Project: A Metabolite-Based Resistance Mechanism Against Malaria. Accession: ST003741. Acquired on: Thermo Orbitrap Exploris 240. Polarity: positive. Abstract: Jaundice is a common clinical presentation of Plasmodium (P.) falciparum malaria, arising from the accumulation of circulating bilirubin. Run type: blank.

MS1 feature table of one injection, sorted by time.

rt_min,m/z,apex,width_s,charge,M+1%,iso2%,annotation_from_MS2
0.82,214.1797,1.2e5,5,-,-,-,
0.82,324.2374,1.1e5,5,-,-,-,
0.82,244.1539,8.8e4,6,-,-,-,
0.84,98.0962,4.8e6,4,1,7,-,C6H12N+
0.84,309.2265,1.8e6,4,1,16,-,C15H33O6+
0.84,326.2530,6.1e5,4,1,16,-,
0.84,244.1902,2.3e5,5,-,-,-,
0.84,207.1586,2.0e5,4,-,-,-,
0.84,226.1797,2.0e5,5,-,-,-,C13H24NO2+
0.84,354.2843,1.4e5,4,-,-,-,
0.84,249.1692,1.1e5,4,-,-,-,
0.84,200.1641,1.1e5,6,-,-,-,
0.84,362.1934,7.3e4,4,-,-,-,
0.84,331.2084,7.0e4,4,-,-,-,
0.84,370.2792,6.5e4,6,-,-,-,
0.86,318.1671,1.6e5,4,-,-,-,
0.86,116.1067,9.4e4,9,-,-,-,
0.86,274.1412,8.1e4,5,-,-,-,
0.86,356.2636,6.8e4,6,-,-,-,
0.87,251.1848,2.5e6,4,1,12,-,
0.87,296.2425,2.8e5,4,-,-,-,
0.87,273.1667,1.7e5,4,-,-,-,
0.87,186.1484,1.2e5,5,-,-,-,
0.87,295.2109,1.2e5,5,-,-,-,
0.87,352.2323,9.1e4,6,-,-,-,
0.87,364.2322,7.8e4,5,-,-,-,
0.87,378.1844,7.0e4,4,-,-,-,
0.89,214.2525,5.9e5,5,1,15,-,
0.89,268.1750,2.9e5,6,-,-,-,C11H26NO6+
0.89,318.1904,1.0e5,4,-,-,-,
0.89,198.1485,8.2e4,7,-,-,-,
0.89,286.2734,7.2e4,4,-,-,-,
0.90,314.2167,1.3e6,4,-,-,-,
0.90,298.1853,7.7e5,4,-,-,-,C12H28NO7+
0.90,237.1692,2.9e5,3,-,-,-,C11H25O5+
0.90,358.2429,2.5e5,4,-,-,-,
0.90,342.2115,1.8e5,5,-,-,-,
0.90,243.2062,1.7e5,4,-,-,-,
0.90,370.2428,1.6e5,5,-,-,-,
0.90,281.1953,1.3e5,3,-,-,-,
0.90,312.2009,1.0e5,3,-,-,-,
0.90,423.2743,7.4e4,5,-,-,-,
0.90,356.2212,6.7e4,4,-,-,-,
0.92,130.1587,4.9e7,4,1,9,-,
0.92,239.1485,3.4e7,3,1,11,-,
0.92,300.2011,2.2e7,3,1,13,1,C12H26O7 [M+NH4]+
0.92,256.1750,1.3e7,3,1,11,1,
0.92,283.1746,7.3e6,3,-,-,-,
0.92,344.2272,4.9e6,3,-,-,-,
0.92,284.2062,2.5e6,3,1,14,-,
0.92,388.2534,2.0e6,3,-,-,-,
0.92,432.2795,1.6e6,3,-,-,-,
0.92,282.1905,1.5e6,4,-,-,-,
0.92,476.3056,1.1e6,4,1,25,-,
0.92,328.2323,8.8e5,4,-,-,-,
0.92,520.3315,8.1e5,4,-,-,-,
0.92,209.1380,8.0e5,4,-,-,-,
0.92,270.1906,5.5e5,3,-,-,-,
0.92,316.2111,5.5e5,3,-,-,-,
0.92,139.1227,4.9e5,3,-,-,-,
0.92,326.2166,4.8e5,4,-,-,-,
0.92,133.0856,4.8e5,3,-,-,-,
0.92,564.3578,4.7e5,4,-,-,-,
0.92,186.2212,4.4e5,4,-,-,-,
0.92,314.1803,4.0e5,3,-,-,-,
0.92,202.1798,4.0e5,4,-,-,-,
0.92,228.2318,3.8e5,3,-,-,-,
0.92,254.1593,3.8e5,5,-,-,-,
0.92,238.1645,3.6e5,4,-,-,-,
0.92,253.1641,3.4e5,4,-,-,-,
0.92,198.1597,3.4e5,3,-,-,-,
0.92,298.1796,3.1e5,4,-,-,-,
0.92,223.1538,3.0e5,4,-,-,-,
0.92,182.9848,3.0e5,4,-,-,-,
0.92,170.1172,2.8e5,13,-,-,-,
0.92,215.1248,2.6e5,4,-,-,-,
0.92,328.2130,2.5e5,3,-,-,-,
0.92,230.2474,2.5e5,4,-,-,-,
0.92,193.1430,2.5e5,4,-,-,-,
0.92,222.1485,2.4e5,3,-,-,-,
0.92,608.3837,2.3e5,4,-,-,-,
0.92,226.1645,1.9e5,3,-,-,-,
0.92,216.1954,1.8e5,6,-,-,-,
0.92,167.1540,1.7e5,3,-,-,-,
0.92,318.2268,1.5e5,3,-,-,-,
0.92,227.1750,1.5e5,4,-,-,-,
0.92,267.1797,1.4e5,3,-,-,-,
0.92,616.1756,1.4e5,4,-,-,-,
0.92,299.1850,1.3e5,4,-,-,-,
0.92,146.9801,1.3e5,4,-,-,-,
0.92,652.4100,1.2e5,4,-,-,-,
0.92,372.2585,1.0e5,3,-,-,-,
0.92,312.2375,9.0e4,8,-,-,-,
0.92,128.1431,9.0e4,6,-,-,-,
0.92,379.2480,8.8e4,4,-,-,-,
0.92,201.1593,8.7e4,4,-,-,-,
0.92,208.1692,8.2e4,3,-,-,-,
0.92,346.2216,7.6e4,8,-,-,-,
0.92,175.0961,7.5e4,4,-,-,-,
0.92,89.0584,7.5e4,4,-,-,-,
0.92,196.1327,7.4e4,7,-,-,-,
0.92,180.1016,7.0e4,6,-,-,-,
0.93,195.1223,1.7e7,4,1,8,-,
0.93,114.0911,2.7e6,5,-,-,-,C6H12NO+
0.93,184.9852,1.8e6,8,1,6,35,
0.93,217.1042,1.3e6,4,-,-,-,
0.93,240.1801,1.3e6,4,1,9,-,
0.93,212.1489,8.9e5,4,-,-,-,
0.93,144.9565,4.9e5,7,-,-,-,
0.93,125.1071,3.1e5,4,-,-,-,
0.93,190.9790,2.9e5,3,-,-,-,
0.93,122.0962,2.6e5,5,-,-,-,
0.93,167.0125,2.4e5,7,-,-,-,
0.93,192.9759,2.3e5,3,-,-,-,
0.93,125.9860,1.6e5,5,-,-,-,
0.93,178.1223,1.5e5,4,-,-,-,
0.93,143.9586,1.4e5,5,-,-,-,
0.93,139.9876,1.4e5,7,-,-,-,
0.93,184.1441,1.2e5,5,-,-,-,
0.93,208.1328,1.1e5,5,-,-,-,
0.93,181.9879,1.1e5,4,-,-,-,
0.93,142.1588,9.6e4,4,-,-,-,
0.93,138.0910,8.8e4,6,-,-,-,
0.93,236.1641,7.9e4,3,-,-,-,
0.93,184.1692,7.4e4,6,-,-,-,
0.95,185.9830,3.3e6,7,1,6,1,
0.95,111.0914,1.3e6,6,-,-,-,C6H11N2+
0.95,194.1172,8.4e5,6,-,-,-,
0.95,76.0391,6.1e5,30,-,-,-,
0.95,151.0962,4.2e5,9,-,-,-,C6H15O4+
0.95,102.1275,3.2e5,11,-,-,-,
0.95,140.9954,1.5e5,8,-,-,-,
0.95,162.9671,1.1e5,8,-,-,-,
0.95,141.9933,1.1e5,7,-,-,-,
0.95,226.0117,9.0e4,9,-,-,-,
0.95,189.0520,9.0e4,6,-,-,-,
0.95,243.2790,8.9e4,4,-,-,-,
0.95,188.9781,8.8e4,8,-,-,-,
0.95,118.1224,8.1e4,7,-,-,-,C6H16NO+
0.95,225.1263,7.3e4,7,-,-,-,
0.95,73.0759,7.3e4,15,-,-,-,
0.96,173.0781,3.5e5,8,1,6,-,
0.96,118.0860,2.8e5,7,-,-,-,
0.96,97.0758,2.6e5,13,1,7,-,C5H9N2+
0.96,100.1118,2.5e5,9,-,-,-,C6H14N+
0.96,168.1227,1.3e5,11,-,-,-,
0.98,98.0710,7.7e4,10,-,-,-,
0.99,90.0911,1.3e5,24,-,-,-,C4H12NO+
1.01,243.1824,1.0e5,9,2,29,-,
1.03,74.0962,1.7e6,5,-,-,-,
1.03,80.0493,3.4e5,12,-,-,-,
1.09,74.0963,2.8e6,6,-,-,-,
1.13,74.0962,2.6e6,8,-,-,-,
1.21,375.3210,3.4e5,18,1,22,-,
1.22,74.0962,3.1e6,6,-,-,-,
1.27,74.0962,3.3e6,6,1,5,-,
1.35,709.5133,2.0e5,26,-,-,-,
1.35,343.3311,8.7e4,26,-,-,-,
1.36,253.2634,1.4e5,21,1,16,-,
1.36,228.2681,1.1e5,22,-,-,-,
1.38,310.2218,1.1e5,6,1,14,-,
1.38,526.4301,1.0e5,262,-,-,-,
1.39,332.3304,4.2e6,270,1,25,3,C23H42N [M]+
1.39,304.2992,1.8e6,269,1,22,-,C21H38N [M]+
1.39,708.5099,4.1e5,25,-,-,-,
1.39,144.9818,3.8e5,9,1,4,42,
1.39,432.2794,1.8e5,14,1,20,9,
1.39,476.3055,1.2e5,14,-,-,-,
1.39,364.3414,9.4e4,30,-,-,-,
1.39,520.3315,7.7e4,15,1,26,-,
1.41,300.2010,1.2e6,5,1,12,-,
1.41,283.1746,4.4e5,5,1,9,-,
1.41,344.2272,4.1e5,11,1,12,11,
1.41,328.2323,2.7e5,5,1,12,-,
1.41,388.2533,2.4e5,12,1,14,-,
1.41,287.0802,2.3e5,90,1,10,-,
1.41,360.3617,9.7e4,244,-,-,-,C25H46N+
1.42,239.1484,3.8e6,3,1,13,-,
1.42,170.1172,5.0e5,4,-,-,-,C9H16NO2+
1.42,167.1539,3.7e5,7,1,12,-,
1.42,188.1277,3.1e5,4,-,-,-,
1.42,210.1097,9.3e4,3,-,-,-,
1.42,296.2062,8.6e4,4,-,-,-,
1.42,384.2948,7.3e4,330,1,22,-,
1.42,144.1744,7.3e4,6,-,-,-,
1.42,214.2525,7.3e4,18,-,-,-,
1.44,256.1750,1.8e6,4,1,10,-,
1.44,284.2062,1.5e6,5,1,13,-,
1.44,328.2131,1.4e5,5,-,-,-,
1.44,261.1303,7.7e4,4,-,-,-,
1.47,195.1223,5.6e6,3,1,8,1,
1.47,240.1801,2.5e6,5,1,12,-,
1.47,284.1870,3.2e5,4,1,10,-,
1.47,212.1488,3.2e5,5,-,-,-,
1.47,217.1042,1.2e5,5,-,-,-,
1.47,133.0856,9.8e4,7,-,-,-,
1.47,177.1117,9.0e4,5,-,-,-,
1.47,352.2322,9.0e4,26,1,18,-,
1.47,570.4562,8.6e4,162,1,32,-,
1.47,283.1904,8.5e4,5,-,-,-,
1.47,233.0782,8.2e4,4,-,-,-,
1.49,408.3675,1.1e5,222,1,25,-,
1.52,468.3884,1.0e5,262,-,-,-,
1.52,182.1899,9.6e4,9,1,14,-,
1.52,254.1593,6.6e4,12,-,-,-,
1.53,76.0391,5.8e5,23,-,-,-,
1.53,186.2212,4.6e5,7,1,13,-,
1.53,341.2427,1.9e5,6,1,20,-,C18H33N2O4+
1.53,404.3110,1.0e5,5,-,-,-,
1.53,452.3936,9.3e4,222,-,-,-,
1.55,194.1171,1.6e5,9,-,-,-,
1.55,424.3624,1.2e5,292,-,-,-,
1.55,616.1751,1.2e5,8,1,48,-,
1.55,94.0648,9.5e4,5,-,-,-,
1.55,496.4197,8.5e4,82,1,27,-,
1.55,222.1484,6.8e4,6,-,-,-,
1.55,153.1383,6.5e4,7,-,-,-,
1.56,151.0962,1.5e6,4,-,-,-,
1.56,60.0442,1.3e6,3,-,-,-,
1.56,173.0780,6.7e5,4,-,-,-,
1.56,202.1797,6.2e5,3,-,-,-,
1.56,139.1227,5.8e5,4,-,-,-,
1.56,168.1227,5.1e5,4,-,-,-,
1.56,79.0210,4.3e5,4,-,-,-,
1.56,122.0961,3.9e5,3,-,-,-,
1.56,227.1750,3.2e5,5,-,-,-,
1.56,219.1739,2.0e5,3,-,-,-,
1.56,196.1539,1.5e5,4,-,-,-,
1.56,89.0595,1.4e5,4,-,-,-,
1.56,243.2062,1.3e5,4,-,-,-,
1.56,240.1609,1.2e5,3,-,-,-,
1.56,212.1178,8.5e4,4,-,-,-,
1.56,316.2112,8.5e4,5,-,-,-,
1.56,318.2268,8.4e4,4,-,-,-,
1.56,216.1953,8.1e4,4,-,-,-,
1.56,227.2114,8.0e4,3,-,-,-,
1.56,142.1587,7.7e4,4,-,-,-,
1.56,96.0441,7.5e4,5,-,-,-,
1.56,200.2004,7.5e4,4,-,-,-,
1.56,89.0707,7.5e4,6,-,-,-,
1.56,223.9879,7.2e4,244,-,-,-,
1.56,198.1484,7.0e4,5,-,-,-,
1.58,529.3982,9.4e5,4,-,-,-,
1.58,487.3514,2.9e5,4,1,25,-,
1.58,61.0476,2.3e5,171,-,-,-,
1.58,128.1431,2.0e5,3,-,-,-,
1.58,84.0805,1.8e5,171,-,-,-,C5H10N+
1.58,166.0859,1.2e5,5,-,-,-,
1.58,178.1223,9.5e4,4,-,-,-,
1.58,98.0710,8.4e4,13,-,-,-,
1.59,184.9851,4.0e5,129,-,-,-,
1.59,184.1692,3.8e5,4,1,13,-,
1.64,146.1536,1.9e5,5,-,-,-,C8H20NO+
1.66,139.0499,9.4e5,5,1,7,-,
1.66,121.0394,1.5e5,5,-,-,-,C6H5N2O+
1.66,334.2218,7.3e4,6,-,-,-,
1.69,188.1641,6.7e4,6,-,-,-,C10H22NO2+
1.72,74.0962,9.0e5,10,-,-,-,
1.75,102.1274,2.6e5,12,1,7,-,
1.81,74.0962,8.8e5,6,-,-,-,
1.84,118.1223,9.5e4,6,-,-,-,
1.90,74.0962,8.6e5,7,-,-,-,
1.90,194.1171,2.3e5,70,-,-,-,
1.95,228.1953,1.9e5,295,-,-,-,C13H26NO2+
1.98,314.1803,6.9e4,13,1,15,-,
1.99,258.1694,1.8e5,8,1,13,-,
1.99,393.3382,1.1e5,183,-,-,-,
2.09,97.0757,1.9e5,20,1,5,-,
2.10,60.0442,6.4e5,6,-,-,-,
2.10,302.1955,5.5e5,8,1,17,-,
2.15,135.1027,7.2e4,10,-,-,-,
2.19,121.0757,1.0e5,9,-,-,-,
2.24,74.0962,1.1e6,13,-,-,-,
2.24,60.0442,6.8e5,15,-,-,-,
2.24,275.1096,8.7e4,15,1,13,-,
2.36,74.0962,1.5e6,6,-,-,-,
2.36,139.0499,1.3e5,9,-,-,-,
2.39,74.0962,1.6e6,3,-,-,-,
2.41,118.1223,7.2e5,6,-,-,-,N;N-Diethylethanolamine; C6H15NO [M+H]+
2.44,74.0962,1.6e6,5,-,-,-,
2.47,239.1484,5.1e5,101,-,-,-,
2.51,118.1224,2.6e6,8,-,-,-,N;N-Diethylethanolamine; C6H15NO [M+H]+
2.58,137.0455,1.3e5,13,-,-,-,
2.61,118.1224,2.7e6,9,1,7,-,N;N-Diethylethanolamine; C6H15NO [M+H]+
2.62,74.0962,9.4e5,4,-,-,-,
2.65,134.1172,1.8e6,5,1,8,-,C6H16NO2+
2.67,74.0962,9.3e5,4,-,-,-,
2.67,158.1536,1.3e5,20,-,-,-,
2.68,60.0442,7.5e5,8,-,-,-,
2.68,162.1292,1.1e5,11,1,17,-,
2.73,160.1136,1.1e5,10,-,-,-,
2.75,60.0442,7.6e5,6,-,-,-,
2.76,74.0962,9.2e5,7,-,-,-,
2.78,194.1170,1.9e5,6,-,-,-,
2.85,60.0442,6.8e5,32,-,-,-,
2.88,194.1171,2.0e5,5,-,-,-,
2.90,74.0962,9.7e5,16,-,-,-,
2.90,163.1226,1.3e5,17,1,12,-,
3.01,194.1171,1.9e5,9,-,-,-,
3.02,246.1866,8.3e4,17,-,-,-,
3.05,202.1797,1.3e6,17,1,12,-,4-Hydroxy-1-(2-hydroxyethyl)-2;2;6;6-tetramethylpiperidine; C11H23NO2 [M+H]+
3.14,194.1171,1.9e5,7,-,-,-,
3.19,185.9830,6.1e5,128,-,-,-,
3.22,74.0962,9.9e5,14,-,-,-,
3.44,74.0962,9.5e5,14,-,-,-,
3.44,194.1171,2.0e5,33,-,-,-,
3.45,60.0442,6.7e5,12,-,-,-,
3.54,60.0442,6.7e5,6,-,-,-,
3.61,74.0962,9.3e5,6,-,-,-,
3.67,60.0442,6.9e5,17,-,-,-,
3.67,104.1067,2.1e5,20,1,7,-,C5H14NO+
3.68,74.0962,1.0e6,13,-,-,-,
3.79,194.1171,1.9e5,30,-,-,-,
3.87,74.0963,8.9e5,6,-,-,-,
3.90,74.0962,9.9e5,15,-,-,-,
3.91,60.0442,7.0e5,13,-,-,-,
3.99,243.1824,7.8e4,28,-,-,-,
4.11,60.0442,6.6e5,13,-,-,-,
4.21,76.0755,2.6e5,16,-,-,-,
4.24,74.0962,8.5e5,15,-,-,-,
4.25,185.9830,6.7e5,44,-,-,-,
4.25,118.0860,2.3e5,165,-,-,-,
4.27,239.1484,5.3e5,160,-,-,-,C10H23O6+
4.28,90.0911,2.6e5,6,-,-,-,C4H12NO+
4.28,194.1171,1.9e5,26,-,-,-,
4.34,90.0911,3.5e5,4,-,-,-,C4H12NO+
4.45,74.0962,8.5e5,12,-,-,-,
4.47,90.0911,7.3e5,7,-,-,-,C4H12NO+
4.54,90.0910,8.5e5,5,1,5,-,C4H12NO+
4.82,139.1188,1.2e6,6,-,-,-,
4.84,707.4894,1.1e5,127,1,45,-,
4.85,171.1027,2.4e5,18,-,-,-,
4.88,172.1060,6.5e6,18,1,0,1,
4.88,76.0391,4.1e5,109,-,-,-,
4.88,171.1488,2.9e5,36,-,-,-,C9H18N2O [M+H]+
4.88,173.1093,2.1e5,18,1,17,-,
4.90,126.1006,6.8e5,18,1,3,-,
4.90,118.0860,2.8e5,39,-,-,-,
4.90,374.3005,1.7e5,135,-,-,-,
4.91,139.1188,1.9e6,6,-,-,-,
4.97,171.1488,2.8e5,234,-,-,-,C9H18N2O [M+H]+
4.97,106.0860,2.0e5,15,-,-,-,C4H12NO2+
5.11,139.1188,3.5e6,13,1,0,-,
5.11,92.1100,3.8e5,18,-,-,-,
5.11,89.0707,1.6e5,16,-,-,-,C3H9N2O+
5.11,138.1154,1.4e5,18,-,-,-,
5.13,194.1171,1.5e5,8,-,-,-,
5.23,74.0962,7.9e5,15,-,-,-,
5.31,194.1171,1.7e5,7,-,-,-,
5.39,74.0962,7.8e5,4,-,-,-,
5.40,194.1171,2.1e5,6,-,-,-,
5.43,139.1187,1.9e6,8,-,-,-,
5.43,74.0962,8.0e5,8,-,-,-,
5.51,74.0962,7.6e5,8,-,-,-,
5.54,139.1188,2.9e6,6,-,-,-,
5.59,138.1154,1.4e5,16,-,-,-,
5.60,92.1100,4.2e5,17,-,-,-,
5.62,388.3162,7.3e4,68,-,-,-,
5.71,74.0962,8.3e5,4,-,-,-,
5.80,111.0914,3.0e5,249,-,-,-,C6H11N2+
5.94,164.1278,1.4e5,14,-,-,-,
6.00,74.0963,1.2e6,7,-,-,-,
6.05,111.0914,4.8e5,15,-,-,-,C6H11N2+
6.11,184.9851,7.2e5,142,-,-,-,
6.11,130.1587,3.7e5,116,-,-,-,C8H20N+
6.17,74.0962,1.3e6,13,-,-,-,
6.20,60.0554,1.3e5,11,-,-,-,
6.20,155.0684,6.9e4,12,-,-,-,
6.22,156.0718,1.5e6,10,-,-,-,
6.22,185.9830,1.3e6,116,-,-,-,
6.22,111.0914,5.8e5,10,-,-,-,C6H11N2+
6.22,194.1171,4.4e5,49,-,-,-,
6.22,186.9805,3.0e5,122,-,-,-,
6.23,138.0482,9.4e4,11,-,-,-,
6.23,158.0675,6.8e4,13,-,-,-,
6.25,118.0860,3.6e5,19,-,-,-,
6.27,239.1484,4.0e5,64,-,-,-,C10H23O6+
6.28,185.9830,1.3e6,6,-,-,-,
6.28,111.0914,6.6e5,6,-,-,-,C6H11N2+
6.30,74.0962,1.5e6,5,-,-,-,
6.42,74.0962,1.8e6,8,-,-,-,
6.42,334.9112,8.2e4,107,-,-,-,
6.56,333.9134,6.8e4,86,-,-,-,
6.62,74.0962,2.1e6,6,-,-,-,
6.62,111.0914,7.5e5,18,-,-,-,C6H11N2+
6.65,74.0963,2.1e6,6,-,-,-,
6.65,393.3383,9.4e4,114,-,-,-,
6.71,111.0914,7.7e5,15,-,-,-,C6H11N2+
6.79,123.1027,1.4e6,8,-,-,-,
6.83,118.0860,4.2e5,33,-,-,-,
6.85,74.0963,2.4e6,6,-,-,-,
6.85,185.9830,1.4e6,58,-,-,-,
6.85,76.0940,3.4e5,10,-,-,-,
6.85,374.3005,1.3e5,116,1,24,-,
6.85,375.3209,8.6e4,67,-,-,-,
6.86,123.1027,1.5e6,6,-,-,-,
6.86,122.0994,6.7e4,9,-,-,-,
6.88,74.0962,2.4e6,4,-,-,-,
6.91,74.0963,2.4e6,5,-,-,-,
6.91,194.1171,5.1e5,50,-,-,-,
